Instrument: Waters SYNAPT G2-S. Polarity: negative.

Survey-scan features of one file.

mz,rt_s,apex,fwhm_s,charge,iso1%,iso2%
309.203,1049,3.2e2,145,-,-,-
379.257,1052,1.1e3,283,1,30,-
988.841,1052,7.7e2,17,-,-,-
249.152,1052,7.5e2,312,-,-,-
229.094,1052,7.1e2,254,-,-,-
292.944,1052,4.8e2,29,-,-,-
313.163,1052,4.5e2,332,-,-,-
309.168,1055,4.3e3,355,-,-,-
1034.875,1055,6.7e2,12,-,-,-
179.079,1055,5.2e2,239,-,-,-
340.933,1058,5.5e2,171,-,-,-
337.231,1058,4.3e2,111,-,-,-
222.162,1058,3.9e2,128,-,-,-
588.860,1058,3.9e2,79,-,-,-
249.188,1058,3.6e2,224,-,-,-
157.909,1058,3.6e2,148,-,-,-
258.053,1058,3.4e2,29,-,-,-
241.049,1058,3.2e2,110,-,-,-
137.034,1061,1.8e3,236,-,-,-
277.144,1061,8.7e2,250,-,-,-
1048.887,1061,7.1e2,9,-,-,-
325.160,1061,4.5e2,116,-,-,-
283.190,1065,5.0e2,236,-,-,-
505.309,1065,4.6e2,111,-,-,-
477.135,1065,3.9e2,184,-,-,-
506.122,1065,3.9e2,200,-,-,-
367.348,1065,3.8e2,72,-,-,-
276.961,1065,3.7e2,332,-,-,-
315.250,1065,3.4e2,302,-,-,-
503.295,1065,3.2e2,134,-,-,-
255.064,1068,6.7e2,23,-,-,-
220.151,1068,6.5e2,227,-,-,-
1062.899,1068,6.4e2,11,-,-,-
213.061,1068,6.1e2,335,-,-,-
180.999,1068,6.0e2,180,-,-,-
101.945,1068,5.7e2,370,-,-,-
401.110,1068,4.8e2,128,-,-,-
223.138,1068,3.7e2,96,-,-,-
1061.892,1068,3.4e2,20,-,-,-
569.300,1068,3.2e2,23,-,-,-
505.120,1068,3.2e2,41,-,-,-
344.128,1071,6.7e2,119,-,-,-
156.990,1071,5.5e2,197,-,-,-
311.219,1071,5.4e2,26,-,-,-
1059.736,1071,5.0e2,125,-,-,-
397.319,1071,3.4e2,111,-,-,-
1101.778,1075,8.7e2,122,1,91,62
1076.920,1075,5.2e2,17,-,-,-
441.283,1075,4.5e2,318,-,-,-
143.998,1075,4.3e2,370,-,-,-
219.107,1078,6.3e2,286,-,-,-
397.213,1078,5.2e2,373,-,-,-
121.040,1078,4.8e2,358,-,-,-
425.242,1078,3.4e2,145,-,-,-
1060.738,1081,4.7e2,119,1,60,-
293.210,1081,3.6e2,247,-,-,-
229.148,1081,3.2e2,96,-,-,-
207.145,1084,8.5e2,361,-,-,-
270.209,1084,4.8e2,367,-,-,-
503.123,1084,3.9e2,183,-,-,-
136.902,1087,6.0e2,241,-,-,-
473.286,1087,3.7e2,226,-,-,-
295.152,1087,3.5e2,104,-,-,-
395.303,1087,3.4e2,134,-,-,-
208.992,1087,3.3e2,98,-,-,-
269.176,1087,3.3e2,108,-,-,-
215.170,1090,3.8e2,235,-,-,-
329.927,1090,3.3e2,133,-,-,-
166.107,1093,7.8e2,472,-,-,-
839.417,1093,4.7e2,84,-,-,-
209.087,1093,3.6e2,87,-,-,-
441.235,1093,3.4e2,168,-,-,-
227.169,1093,3.4e2,212,-,-,-
353.206,1093,3.2e2,58,-,-,-
327.184,1096,3.7e2,38,-,-,-
291.077,1096,3.3e2,136,-,-,-
505.122,1096,3.3e2,90,-,-,-
290.060,1096,3.2e2,107,-,-,-
295.225,1100,6.7e2,315,-,-,-
508.121,1100,3.6e2,200,-,-,-
265.181,1100,3.5e2,26,-,-,-
667.470,1100,3.4e2,137,-,-,-
353.134,1104,4.9e2,486,-,-,-
491.335,1104,4.2e2,87,-,-,-
658.359,1104,4.1e2,35,-,-,-
363.211,1104,3.2e2,127,-,-,-
322.208,1104,3.1e2,108,-,-,-
212.916,1107,5.6e2,95,-,-,-
877.593,1107,4.8e2,90,-,-,-
297.167,1107,3.8e2,279,-,-,-
807.562,1107,3.7e2,46,-,-,-
139.017,1110,3.3e3,358,-,-,-
791.430,1110,4.5e2,82,-,-,-
237.081,1110,3.6e2,95,-,-,-
264.161,1113,1.2e3,367,-,-,-
788.913,1113,5.4e2,73,-,-,-
466.287,1116,5.4e2,66,-,-,-
206.999,1116,4.0e2,194,-,-,-
511.121,1116,3.9e2,174,-,-,-
141.012,1116,3.8e2,26,-,-,-
382.164,1116,3.6e2,113,-,-,-
134.905,1119,1.3e3,245,-,-,-
509.121,1119,6.2e2,197,-,-,-
315.178,1122,5.7e2,361,-,-,-
296.888,1122,5.0e2,191,-,-,-
195.145,1122,4.1e2,359,-,-,-
475.136,1122,3.2e2,110,-,-,-
507.122,1125,5.5e2,197,-,-,-
381.220,1125,5.0e2,289,-,-,-
666.014,1125,4.4e2,379,-,-,-
242.179,1128,1.8e3,367,1,16,-
295.184,1128,3.8e2,41,-,-,-
248.168,1128,3.2e2,75,-,-,-
411.306,1128,3.2e2,140,-,-,-
308.912,1133,5.6e2,180,-,-,-
202.036,1133,5.2e2,299,-,-,-
349.196,1133,4.7e2,384,-,-,-
194.089,1133,4.5e2,370,-,-,-
84.950,1133,4.5e2,136,-,-,-
491.326,1133,3.8e2,26,-,-,-
168.038,1133,3.3e2,90,-,-,-
158.901,1136,9.6e2,139,-,-,-
164.903,1136,9.4e2,95,-,-,-
298.885,1136,3.7e2,136,-,-,-
265.148,1139,8.8e3,381,-,-,-
186.120,1139,4.6e2,280,-,-,-
695.496,1139,4.5e2,119,-,-,-
104.965,1139,4.3e2,242,-,-,-
295.175,1139,4.2e2,47,-,-,-
239.070,1139,3.6e2,162,-,-,-
920.637,1139,3.4e2,21,-,-,-
415.054,1142,5.7e2,102,-,-,-
269.138,1142,3.7e2,154,-,-,-
387.274,1145,3.5e2,156,-,-,-
228.907,1148,4.7e2,213,-,-,-
230.903,1148,3.9e2,127,-,-,-
585.331,1148,3.4e2,69,-,-,-
568.806,1148,3.2e2,92,-,-,-
327.178,1151,4.8e2,21,-,-,-
267.124,1151,3.3e2,40,-,-,-
162.902,1154,2.3e3,113,-,-,-
159.902,1154,1.5e3,113,-,-,-
156.904,1154,1.3e3,139,-,-,-
187.948,1154,1.1e3,318,1,21,-
200.946,1154,9.2e2,87,-,-,-
170.952,1154,6.0e2,222,-,-,-
204.945,1157,2.8e3,78,-,-,-
238.934,1157,2.1e3,184,-,-,-
202.945,1157,1.7e3,84,-,-,-
201.946,1157,1.6e3,81,-,-,-
102.968,1157,1.4e3,229,-,-,-
198.947,1157,1.3e3,81,-,-,-
206.947,1157,1.1e3,78,-,-,-
203.947,1157,1.0e3,98,-,-,-
161.901,1157,1.0e3,133,-,-,-
374.895,1157,8.6e2,40,-,-,-
240.931,1157,6.8e2,113,-,-,-
578.834,1157,6.0e2,29,-,-,-
510.855,1157,5.4e2,64,-,-,-
367.896,1157,4.5e2,49,-,-,-
267.156,1157,3.4e2,35,-,-,-
299.916,1157,3.2e2,61,-,-,-
248.961,1162,1.0e4,20,1,5,-
316.942,1162,5.3e3,20,1,8,-
180.980,1162,4.6e3,17,-,-,-
384.922,1162,2.5e3,20,-,-,-
452.902,1162,1.8e3,20,-,-,-
306.915,1162,1.7e3,58,-,-,-
520.881,1162,1.3e3,17,-,-,-
588.860,1162,8.6e2,17,-,-,-
400.894,1162,7.5e2,17,-,-,-
442.875,1162,6.9e2,46,-,-,-
536.853,1162,6.7e2,20,-,-,-
332.914,1162,5.7e2,17,-,-,-
468.874,1162,5.4e2,23,-,-,-
604.831,1162,4.9e2,17,-,-,-
656.839,1162,4.0e2,32,-,-,-
458.848,1162,3.6e2,61,-,-,-
646.812,1162,3.4e2,32,-,-,-
526.824,1162,3.4e2,14,-,-,-
360.964,1162,3.2e2,52,-,-,-
112.996,1165,9.4e3,23,-,-,-
310.925,1165,1.1e3,17,-,-,-
231.935,1165,9.4e2,226,-,-,-
378.905,1165,9.2e2,17,-,-,-
157.020,1165,8.9e2,32,-,-,-
292.983,1165,5.3e2,26,-,-,-
264.933,1165,4.5e2,14,-,-,-
446.885,1165,4.1e2,12,-,-,-
362.929,1165,3.9e2,20,-,-,-
242.945,1168,1.8e3,23,-,-,-
114.999,1168,9.3e2,18,-,-,-
226.968,1168,8.7e2,17,-,-,-
173.038,1168,6.2e2,18,-,-,-
130.994,1168,5.5e2,24,-,-,-
186.936,1168,3.5e2,18,-,-,-
225.003,1171,8.4e2,394,-,-,-
160.984,1171,5.8e2,21,-,-,-
254.916,1171,4.8e2,18,-,-,-
724.453,1171,4.7e2,131,-,-,-
